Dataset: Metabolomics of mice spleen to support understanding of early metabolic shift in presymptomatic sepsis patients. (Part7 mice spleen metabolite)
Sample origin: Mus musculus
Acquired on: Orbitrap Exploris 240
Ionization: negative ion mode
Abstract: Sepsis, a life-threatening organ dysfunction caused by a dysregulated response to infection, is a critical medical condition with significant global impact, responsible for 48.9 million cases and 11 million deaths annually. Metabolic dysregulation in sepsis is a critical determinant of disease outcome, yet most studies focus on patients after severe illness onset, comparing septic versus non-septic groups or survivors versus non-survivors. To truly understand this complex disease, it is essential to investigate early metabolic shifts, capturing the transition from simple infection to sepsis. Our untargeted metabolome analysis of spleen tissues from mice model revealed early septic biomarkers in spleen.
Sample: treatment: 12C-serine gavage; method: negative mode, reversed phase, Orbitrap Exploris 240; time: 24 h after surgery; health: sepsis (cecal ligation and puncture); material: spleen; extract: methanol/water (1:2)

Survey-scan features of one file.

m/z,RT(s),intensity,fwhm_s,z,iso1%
269.112,352,2.9e5,3,1,18
342.052,352,2.8e5,3,-,-
318.149,352,2.3e5,3,-,-
490.150,352,2.3e5,3,-,-
425.238,352,2.1e5,3,1,24
500.178,352,2.0e5,3,-,-
459.176,352,1.8e5,3,-,-
290.013,352,1.7e5,4,-,-
344.051,352,1.6e5,4,-,-
317.094,352,1.5e5,3,-,-
557.101,352,1.3e5,3,-,-
315.117,352,1.2e5,3,-,-
473.220,352,1.2e5,3,-,-
570.161,352,9.8e4,3,-,-
342.167,352,8.8e4,5,-,-
227.121,352,8.6e4,4,-,-
458.980,352,8.4e4,3,-,-
337.100,352,7.9e4,3,-,-
331.083,352,7.8e4,3,-,-
359.024,352,7.6e4,3,-,-
112.989,352,7.4e4,7,-,-
520.280,352,7.2e4,3,-,-
371.230,352,7.0e4,3,-,-
305.081,352,6.5e4,3,-,-
435.228,352,6.2e4,3,-,-
305.045,352,5.9e4,3,-,-
766.411,352,5.9e4,5,-,-
233.096,353,4.3e5,3,-,-
328.994,353,2.2e5,3,-,-
446.980,353,1.9e5,3,-,-
524.152,353,1.8e5,2,1,33
532.184,353,1.5e5,3,-,-
369.037,353,1.1e5,3,-,-
414.034,353,8.8e4,3,-,-
436.951,353,5.9e4,3,-,-
404.006,353,5.8e4,3,-,-
350.003,353,5.8e4,3,-,-
345.128,353,4.5e5,3,1,19
331.060,353,1.6e5,3,-,-
321.031,353,1.4e5,2,-,-
